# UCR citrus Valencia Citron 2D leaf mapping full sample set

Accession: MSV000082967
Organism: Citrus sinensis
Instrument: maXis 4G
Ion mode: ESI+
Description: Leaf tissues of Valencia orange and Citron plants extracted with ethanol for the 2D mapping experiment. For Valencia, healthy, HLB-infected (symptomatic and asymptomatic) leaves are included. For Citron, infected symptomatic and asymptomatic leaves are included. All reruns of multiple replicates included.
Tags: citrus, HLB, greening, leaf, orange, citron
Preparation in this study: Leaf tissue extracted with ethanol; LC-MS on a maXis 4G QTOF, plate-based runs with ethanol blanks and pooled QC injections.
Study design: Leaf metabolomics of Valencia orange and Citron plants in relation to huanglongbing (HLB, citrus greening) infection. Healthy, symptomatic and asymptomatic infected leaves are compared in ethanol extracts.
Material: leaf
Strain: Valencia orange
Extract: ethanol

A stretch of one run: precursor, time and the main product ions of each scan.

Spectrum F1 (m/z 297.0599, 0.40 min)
strong (>30%): 105.0319
medium (5-30%): 127.0405 145.9745 173.9995 177.0454 189.0167 206.0235 242.9634 248.9765 249.9946

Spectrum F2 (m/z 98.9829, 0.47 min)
strong (>30%): 98.9832
medium (5-30%): 87.0030 96.0044

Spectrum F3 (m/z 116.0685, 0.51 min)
strong (>30%): 75.0249 116.0698
medium (5-30%): 92.9457 93.0358 94.0421 97.0647 112.0458 113.9266 114.0224

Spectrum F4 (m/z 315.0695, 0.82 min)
strong (>30%): 105.0317
medium (5-30%): 147.0265 148.0264 167.0911 233.0018 254.9994 256.0565 257.0280 273.0821 306.8163

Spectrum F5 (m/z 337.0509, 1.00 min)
strong (>30%): 337.0545
medium (5-30%): 159.0212 177.0544 178.0630 207.0180 231.0214 239.0513 252.0292 279.0238 280.0342

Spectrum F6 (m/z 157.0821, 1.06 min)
strong (>30%): 157.0832
medium (5-30%): 111.0419 114.9663 129.1038 133.0234 138.0256

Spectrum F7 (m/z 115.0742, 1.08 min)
strong (>30%): 97.0644 115.0729
medium (5-30%): 90.9486 98.0648 100.9603 105.0404

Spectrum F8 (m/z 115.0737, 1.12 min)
strong (>30%): 115.0734
medium (5-30%): 97.0639
weak (<5%): 98.0670 108.9572

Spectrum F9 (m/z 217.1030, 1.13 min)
strong (>30%): 217.1013
medium (5-30%): 98.9745 116.0721 120.0776 151.0323 158.9957 161.0083 174.9872 183.0967 193.0077

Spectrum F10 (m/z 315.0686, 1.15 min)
strong (>30%): 105.0317
medium (5-30%): 101.0197 105.0113 106.0335 111.0160 123.0398 154.0505 157.0798 201.1266
weak (<5%): 297.0726

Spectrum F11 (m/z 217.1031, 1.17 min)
strong (>30%): 217.1036
medium (5-30%): 105.0317
weak (<5%): 109.0616 114.9681 156.9778 166.0164 169.0031 174.9997 190.0156 206.9795

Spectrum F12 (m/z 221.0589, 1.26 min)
strong (>30%): 185.0791 221.0552
medium (5-30%): 90.0544 131.9609 150.0729 167.1096 174.0472 186.0904 187.0928 216.9675

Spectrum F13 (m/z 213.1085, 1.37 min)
strong (>30%): 213.1076
medium (5-30%): 117.0670 163.9496 164.0375 164.0889 203.8810
weak (<5%): 125.9855

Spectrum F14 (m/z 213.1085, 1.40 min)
strong (>30%): 213.1058
medium (5-30%): 98.9761 133.0994 158.9526 166.0023 170.0299 193.9265 195.1254 203.9368

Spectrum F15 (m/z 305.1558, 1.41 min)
strong (>30%): 305.1593
medium (5-30%): 133.0507 145.0244 186.0844 192.9750 206.9647 221.0715 255.0483 255.1574 287.9789

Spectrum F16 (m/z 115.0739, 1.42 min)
strong (>30%): 97.0636 115.0739
medium (5-30%): 90.9473 98.0671
weak (<5%): 91.9435

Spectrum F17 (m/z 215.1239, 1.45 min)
strong (>30%): 215.1225
weak (<5%): 107.0743 137.0578

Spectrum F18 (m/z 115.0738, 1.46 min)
strong (>30%): 97.0626 115.0724
medium (5-30%): 90.9492
weak (<5%): 78.0029 108.9549

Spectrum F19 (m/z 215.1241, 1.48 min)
strong (>30%): 215.1228
medium (5-30%): 129.9660 161.0648 163.0149
weak (<5%): 171.1466

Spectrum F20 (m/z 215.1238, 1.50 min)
strong (>30%): 215.1232
weak (<5%): 161.0938 195.0811

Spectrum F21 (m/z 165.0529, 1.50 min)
strong (>30%): 147.0440
medium (5-30%): 119.0468 123.0816 148.0459 165.0518
weak (<5%): 131.9757

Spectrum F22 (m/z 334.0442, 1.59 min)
strong (>30%): 105.0324
medium (5-30%): 123.0404 187.1335 197.0382 197.1041 200.0374 209.0146 215.0184 267.0045 297.0754

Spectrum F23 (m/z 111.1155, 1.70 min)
strong (>30%): 111.1149
medium (5-30%): 83.0833
weak (<5%): 96.9911

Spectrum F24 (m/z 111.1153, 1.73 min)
strong (>30%): 111.1162
medium (5-30%): 77.9966 83.0844 85.0304 87.0027 97.0076 105.0076

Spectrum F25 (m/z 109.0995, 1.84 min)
strong (>30%): 109.0991
medium (5-30%): 87.0030 96.1682 98.5110 105.0142 106.5122

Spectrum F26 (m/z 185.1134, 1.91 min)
strong (>30%): 185.1113
medium (5-30%): 74.9293 113.0085 142.0919 163.9381 164.0972 166.1197 168.1349 179.9663 179.9923

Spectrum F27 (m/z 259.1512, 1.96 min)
strong (>30%): 143.0902 175.0614 177.0076 197.0181 207.0043 214.0911 223.0916 230.0764 240.1744 243.1927

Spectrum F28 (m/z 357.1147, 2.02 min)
strong (>30%): 357.1127
medium (5-30%): 133.0851 163.0349 199.1112 212.1251 218.0539 235.1471 275.0649 314.1293 341.2411

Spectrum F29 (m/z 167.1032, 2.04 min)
strong (>30%): 167.1014
medium (5-30%): 109.0627 124.0824 143.9986 148.1186 149.0962 151.1089
weak (<5%): 144.8280

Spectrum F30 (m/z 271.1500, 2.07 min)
strong (>30%): 271.1511
medium (5-30%): 126.9459 170.0161 177.0576 190.0702 212.9967 237.1177 259.0854 261.0205 269.1269

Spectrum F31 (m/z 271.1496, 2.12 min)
strong (>30%): 271.1508
medium (5-30%): 212.0356
weak (<5%): 158.9971 248.0853 249.0650 253.1703 269.1310

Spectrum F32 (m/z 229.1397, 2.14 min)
strong (>30%): 229.1370
medium (5-30%): 84.9570 111.0795 115.0085 141.9530 155.0954 165.9510 177.0043 213.1103

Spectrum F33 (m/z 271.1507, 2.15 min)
strong (>30%): 271.1510
medium (5-30%): 229.0706 249.1322 269.1332
weak (<5%): 109.0972 117.0670 170.0190 190.0207 198.1080 247.0879

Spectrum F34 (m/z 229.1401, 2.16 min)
strong (>30%): 229.1400
medium (5-30%): 81.0317 115.9748 129.0203 129.1055 146.9621 149.0561 150.9650 183.0645 204.9669

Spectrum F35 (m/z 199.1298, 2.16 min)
strong (>30%): 199.1275
medium (5-30%): 88.9946 99.0321 107.0845 115.0754 120.0903 121.1002 123.0746 124.0812 158.9543

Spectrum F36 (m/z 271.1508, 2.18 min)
strong (>30%): 271.1514
medium (5-30%): 247.0843
weak (<5%): 105.0313 107.0416 143.0013 159.0315 183.0707 199.1198 259.0857 269.1386

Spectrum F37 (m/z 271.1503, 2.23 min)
strong (>30%): 271.1503
weak (<5%): 167.1026 170.0508 197.0475 199.1125 216.1228 229.0727 230.0547 247.0877 248.0904

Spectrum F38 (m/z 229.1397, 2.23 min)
strong (>30%): 229.1379
medium (5-30%): 84.9554 171.0209 202.1763 219.0840
weak (<5%): 175.1118

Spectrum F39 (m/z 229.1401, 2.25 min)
strong (>30%): 229.1415
medium (5-30%): 81.0662 88.9424 98.9761 174.0513 177.9772 181.9234 186.9538 194.1680 211.0009

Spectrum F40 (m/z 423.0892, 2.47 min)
strong (>30%): 423.0837
medium (5-30%): 147.0430 177.0547 203.0179 234.9891 271.0252 281.1045 325.0762 376.1011 379.0978

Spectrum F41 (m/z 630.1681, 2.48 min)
strong (>30%): 303.0843 449.1432 465.1350
medium (5-30%): 85.0260 147.0661 303.9626 304.0868 345.0920 359.0381 476.1208

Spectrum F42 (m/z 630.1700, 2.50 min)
strong (>30%): 303.0864
medium (5-30%): 85.0257 153.0177 304.0835 318.0681 331.1005 345.1003 450.1549 476.1146 483.1113

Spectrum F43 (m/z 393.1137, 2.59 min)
strong (>30%): 393.1116
medium (5-30%): 176.9951 279.1004 307.1165 325.0706 343.0881 349.1350 350.1131
weak (<5%): 215.9845 327.0749

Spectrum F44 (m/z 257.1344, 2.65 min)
strong (>30%): 257.1320
medium (5-30%): 136.9893 143.1112 154.1073 154.1804 177.0037 220.0278 239.1478

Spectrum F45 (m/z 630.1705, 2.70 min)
strong (>30%): 303.0852
medium (5-30%): 85.0249 153.0164 281.0624 301.0667 304.0828 413.1244 432.1351 449.1358 465.1381

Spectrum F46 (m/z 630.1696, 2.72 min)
strong (>30%): 153.0146 177.0546 303.0844
medium (5-30%): 85.0233 305.0898 331.1003 395.0642 431.1375 465.1450 476.1179

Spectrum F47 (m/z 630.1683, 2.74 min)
strong (>30%): 303.0857 476.1134
medium (5-30%): 85.0263 153.0138 301.0700 377.0544 431.1290 449.1489 465.1414 630.1614

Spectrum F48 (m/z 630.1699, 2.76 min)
strong (>30%): 153.0176 303.0853 476.1149
medium (5-30%): 85.0256 304.0860 377.0477 395.0604 449.1402 465.1337 630.1729

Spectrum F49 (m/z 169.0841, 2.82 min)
strong (>30%): 147.0485 156.0510
medium (5-30%): 79.0518 81.0645 108.0308 109.0484 126.0436 131.0378 151.1117 155.0402

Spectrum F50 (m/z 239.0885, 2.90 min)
strong (>30%): 239.0859
medium (5-30%): 239.1220

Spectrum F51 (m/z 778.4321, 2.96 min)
strong (>30%): 778.4315
medium (5-30%): 185.1003 195.1235 212.1378 237.1297 244.1040 520.2596 750.4185 751.4486 761.3854

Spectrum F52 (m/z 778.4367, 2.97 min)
strong (>30%): 778.4389
medium (5-30%): 212.1350 219.0193 237.1306 306.1913 309.1850 480.2318 540.3057 750.4534 751.4489

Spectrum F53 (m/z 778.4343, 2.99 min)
strong (>30%): 778.4385
medium (5-30%): 130.0649 132.0723 159.0840 177.0551 229.0834 335.1932 403.1562 435.2020 734.4493

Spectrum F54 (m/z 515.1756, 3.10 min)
strong (>30%): 85.0271 127.0385 145.0484 177.0563 229.0731 291.0735 375.0933 393.0954 513.1010
medium (5-30%): 273.0572

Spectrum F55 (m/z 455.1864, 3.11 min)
strong (>30%): 369.1513 455.1863
medium (5-30%): 117.0309 135.0817 165.1305 273.0994 288.9884 351.1411 370.1565 435.9752

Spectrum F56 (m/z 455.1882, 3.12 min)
strong (>30%): 369.1539 455.1904
medium (5-30%): 140.1387 189.1179 249.1476 279.1223 370.1573 371.1534 391.0879 437.1798

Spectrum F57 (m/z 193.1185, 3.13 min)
strong (>30%): 193.1164
medium (5-30%): 126.0492 135.0392 135.1165 146.9736 147.0419 153.1264 175.9152 180.0733 181.0276

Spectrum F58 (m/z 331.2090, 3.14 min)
strong (>30%): 331.2043
medium (5-30%): 89.9380 92.0238 122.1067 151.0029 163.1115 255.1526 259.0503 287.9797 329.1876

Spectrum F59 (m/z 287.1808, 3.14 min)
strong (>30%): 287.1826
medium (5-30%): 110.0114 149.0937 167.1079 177.0597 182.9989 269.1574 285.2733
weak (<5%): 110.9849 285.1716

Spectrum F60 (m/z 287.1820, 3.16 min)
strong (>30%): 287.1835
medium (5-30%): 98.9729 215.0358 239.0054 268.0120 271.0844 285.1597
weak (<5%): 231.1527
